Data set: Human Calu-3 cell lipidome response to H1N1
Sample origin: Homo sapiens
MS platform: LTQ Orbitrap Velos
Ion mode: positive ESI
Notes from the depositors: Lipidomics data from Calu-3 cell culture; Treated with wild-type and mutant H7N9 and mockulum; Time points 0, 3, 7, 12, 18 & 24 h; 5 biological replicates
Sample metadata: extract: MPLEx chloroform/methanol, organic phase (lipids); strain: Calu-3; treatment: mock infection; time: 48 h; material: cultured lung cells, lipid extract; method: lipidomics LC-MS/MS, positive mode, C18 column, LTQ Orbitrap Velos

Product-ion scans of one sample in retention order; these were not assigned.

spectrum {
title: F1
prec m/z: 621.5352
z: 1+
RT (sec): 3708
m/z | intensity
----- | -----
603.5435 | 100
529.5032 | 42
339.2584 | 31
547.5148 | 22
265.2068 | 8
283.2012 | 7
511.4850 | 5
585.5682 | 4
247.2115 | 3
604.2963 | 3
}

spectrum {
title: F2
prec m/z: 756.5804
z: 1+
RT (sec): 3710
m/z | intensity
----- | -----
393.3317 | 100
365.3006 | 65
337.2696 | 49
367.3160 | 30
364.2568 | 18
392.2876 | 14
95.0844 | 13
339.2851 | 13
109.0999 | 9
420.3182 | 8
}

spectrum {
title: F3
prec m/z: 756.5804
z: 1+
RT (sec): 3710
m/z | intensity
----- | -----
364.4040 | 100
390.3308 | 55
415.2990 | 37
697.7925 | 23
731.4451 | 21
392.3625 | 20
266.2486 | 16
474.3022 | 14
604.8264 | 12
669.6949 | 12
}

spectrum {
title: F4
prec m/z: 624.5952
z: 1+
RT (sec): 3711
m/z | intensity
----- | -----
606.5113 | 100
549.6447 | 14
550.4283 | 13
622.1470 | 11
548.4743 | 11
578.3486 | 10
617.1643 | 9
514.8353 | 9
604.3450 | 8
310.7404 | 6
}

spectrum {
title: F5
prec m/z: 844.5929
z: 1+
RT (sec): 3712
m/z | intensity
----- | -----
785.6104 | 100
721.6696 | 32
659.7701 | 31
826.9159 | 30
539.8779 | 20
520.7388 | 17
639.2570 | 17
593.5425 | 15
823.2931 | 15
504.3449 | 13
}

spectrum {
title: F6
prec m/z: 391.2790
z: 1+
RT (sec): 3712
m/z | intensity
----- | -----
149.0212 | 100
293.2992 | 32
391.2755 | 17
167.0314 | 5
292.2964 | 2
}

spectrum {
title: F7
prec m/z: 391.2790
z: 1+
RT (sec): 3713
m/z | intensity
----- | -----
293.2537 | 100
294.3555 | 23
121.1321 | 5
378.8257 | 5
225.1736 | 4
261.2627 | 3
332.8996 | 2
}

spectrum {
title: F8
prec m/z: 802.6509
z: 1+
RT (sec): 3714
m/z | intensity
----- | -----
184.0513 | 100
759.4664 | 39
185.0862 | 28
785.7344 | 11
186.0457 | 11
566.3030 | 5
661.7208 | 5
667.8859 | 4
442.2239 | 3
710.5845 | 3
}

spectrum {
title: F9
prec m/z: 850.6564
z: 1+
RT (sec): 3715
m/z | intensity
----- | -----
184.0527 | 100
667.5897 | 8
791.6353 | 7
564.3834 | 6
546.4397 | 5
832.8209 | 3
510.2773 | 3
563.4656 | 3
709.7083 | 2
823.6206 | 2
}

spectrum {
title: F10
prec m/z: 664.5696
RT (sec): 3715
m/z | intensity
----- | -----
608.5031 | 100
311.3213 | 85
309.2930 | 64
552.4009 | 28
646.5779 | 15
607.5995 | 9
606.7559 | 7
609.5021 | 6
647.4828 | 5
551.3273 | 4
}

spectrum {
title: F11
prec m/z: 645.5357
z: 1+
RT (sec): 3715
m/z | intensity
----- | -----
287.2330 | 100
288.2363 | 97
203.1765 | 75
270.2260 | 65
269.2227 | 62
189.1612 | 50
342.3039 | 48
341.3003 | 45
175.1457 | 45
95.0844 | 45
}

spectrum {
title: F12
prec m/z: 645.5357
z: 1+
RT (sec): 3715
m/z | intensity
----- | -----
288.2222 | 100
628.6553 | 77
342.2998 | 72
341.3690 | 67
287.2186 | 59
361.2698 | 22
362.3144 | 20
269.3297 | 18
270.1685 | 13
203.1046 | 13
}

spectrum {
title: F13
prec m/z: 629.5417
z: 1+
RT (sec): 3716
m/z | intensity
----- | -----
313.2484 | 100
629.5412 | 73
387.2845 | 29
201.1609 | 22
295.2380 | 21
215.1763 | 20
331.2585 | 12
173.1300 | 9
159.1146 | 8
187.1454 | 8
}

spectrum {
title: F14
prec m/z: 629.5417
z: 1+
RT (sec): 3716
m/z | intensity
----- | -----
377.2344 | 100
341.4110 | 39
342.3653 | 24
611.6644 | 18
343.3462 | 18
288.3442 | 16
555.6290 | 9
345.3118 | 8
359.3290 | 8
395.3152 | 7
}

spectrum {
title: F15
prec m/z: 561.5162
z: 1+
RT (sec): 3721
m/z | intensity
----- | -----
97.1000 | 100
95.0844 | 62
109.0998 | 39
111.1154 | 35
121.0995 | 25
123.1152 | 19
135.1149 | 15
93.0686 | 13
107.0841 | 11
137.1306 | 9
}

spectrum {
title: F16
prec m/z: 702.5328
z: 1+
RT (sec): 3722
m/z | intensity
----- | -----
680.4058 | 100
364.1072 | 99
512.5240 | 96
662.0602 | 53
438.8536 | 38
437.6883 | 38
677.5278 | 36
410.8594 | 32
196.9288 | 31
556.3086 | 31
}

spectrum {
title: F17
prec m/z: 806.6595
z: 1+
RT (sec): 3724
m/z | intensity
----- | -----
184.0706 | 100
278.2805 | 32
348.3574 | 18
387.2829 | 18
91.0531 | 17
95.0843 | 17
119.0840 | 17
322.3417 | 17
93.0686 | 16
133.0993 | 16
}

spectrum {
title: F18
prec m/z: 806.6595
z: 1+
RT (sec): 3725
m/z | intensity
----- | -----
748.6674 | 100
492.4464 | 88
747.6171 | 82
788.5756 | 72
626.7712 | 57
763.7714 | 51
493.4832 | 49
685.0118 | 39
278.2721 | 39
665.6996 | 37
}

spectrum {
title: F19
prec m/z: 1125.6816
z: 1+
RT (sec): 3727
m/z | intensity
----- | -----
1011.6782 | 100
955.5850 | 85
1067.6787 | 49
899.6003 | 31
843.4291 | 12
1012.8677 | 4
1068.4255 | 2
390.1026 | 2
1079.9291 | 2
611.7831 | 2
}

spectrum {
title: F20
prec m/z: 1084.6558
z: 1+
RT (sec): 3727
m/z | intensity
----- | -----
1067.6860 | 100
1011.6415 | 37
1067.0011 | 20
390.0307 | 9
481.3514 | 6
1069.0883 | 5
1024.7498 | 5
696.8797 | 5
746.1876 | 4
343.2256 | 4
}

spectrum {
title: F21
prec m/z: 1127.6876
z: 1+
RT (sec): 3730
m/z | intensity
----- | -----
1013.7168 | 100
957.6825 | 93
1069.7560 | 40
956.6123 | 38
900.7827 | 27
1109.6552 | 22
1067.7595 | 22
901.5620 | 15
1012.8760 | 12
999.6437 | 8
}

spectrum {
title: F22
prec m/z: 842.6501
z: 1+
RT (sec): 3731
m/z | intensity
----- | -----
787.3585 | 100
184.0039 | 66
731.4033 | 23
544.3361 | 9
560.6157 | 7
184.9844 | 7
706.8290 | 6
819.4976 | 6
657.8974 | 6
578.2941 | 5
}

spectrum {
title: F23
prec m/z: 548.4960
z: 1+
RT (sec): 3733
m/z | intensity
----- | -----
107.0478 | 100
149.0577 | 81
306.1383 | 20
305.1343 | 16
184.0708 | 12
167.0680 | 8
163.1102 | 7
286.7581 | 6
248.8991 | 5
487.3833 | 4
}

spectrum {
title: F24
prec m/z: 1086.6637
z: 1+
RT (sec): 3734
m/z | intensity
----- | -----
498.4209 | 100
1068.7710 | 78
451.9951 | 38
567.7463 | 36
1069.6493 | 35
1049.7151 | 30
1013.6381 | 30
560.3582 | 29
482.0452 | 27
1026.4690 | 26
}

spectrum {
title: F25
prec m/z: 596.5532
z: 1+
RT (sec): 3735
m/z | intensity
----- | -----
509.2606 | 100
514.5894 | 52
421.0798 | 49
571.6197 | 44
562.4100 | 37
587.5807 | 29
467.0898 | 23
169.9893 | 17
}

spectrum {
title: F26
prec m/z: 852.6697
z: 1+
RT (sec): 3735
m/z | intensity
----- | -----
711.6653 | 100
184.0169 | 31
793.6556 | 15
710.7552 | 10
185.0070 | 8
709.7820 | 5
186.0745 | 2
770.7562 | 2
667.7494 | 1
712.6361 | 1
}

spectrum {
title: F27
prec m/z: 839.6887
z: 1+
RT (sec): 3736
m/z | intensity
----- | -----
780.6521 | 100
656.7051 | 16
515.2861 | 14
779.7111 | 11
549.4442 | 5
781.3870 | 5
184.1450 | 4
543.2886 | 4
520.3394 | 4
715.6753 | 3
}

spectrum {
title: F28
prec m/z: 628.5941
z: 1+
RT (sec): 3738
m/z | intensity
----- | -----
262.2492 | 100
280.2597 | 20
250.2495 | 12
264.2648 | 11
282.2751 | 2
628.5894 | 2
610.5827 | 2
252.2652 | 1
95.0844 | 1
}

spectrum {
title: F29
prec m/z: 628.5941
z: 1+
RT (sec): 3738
m/z | intensity
----- | -----
610.6168 | 100
262.2589 | 60
598.6591 | 15
264.2542 | 7
280.2540 | 6
611.3249 | 4
366.4061 | 3
408.4333 | 2
250.3009 | 2
342.2932 | 1
}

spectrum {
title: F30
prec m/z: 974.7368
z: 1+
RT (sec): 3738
m/z | intensity
----- | -----
956.8882 | 100
632.7438 | 42
955.9435 | 30
631.7946 | 27
650.7125 | 25
649.7771 | 17
914.7533 | 16
392.2980 | 14
812.6945 | 14
965.4879 | 12
}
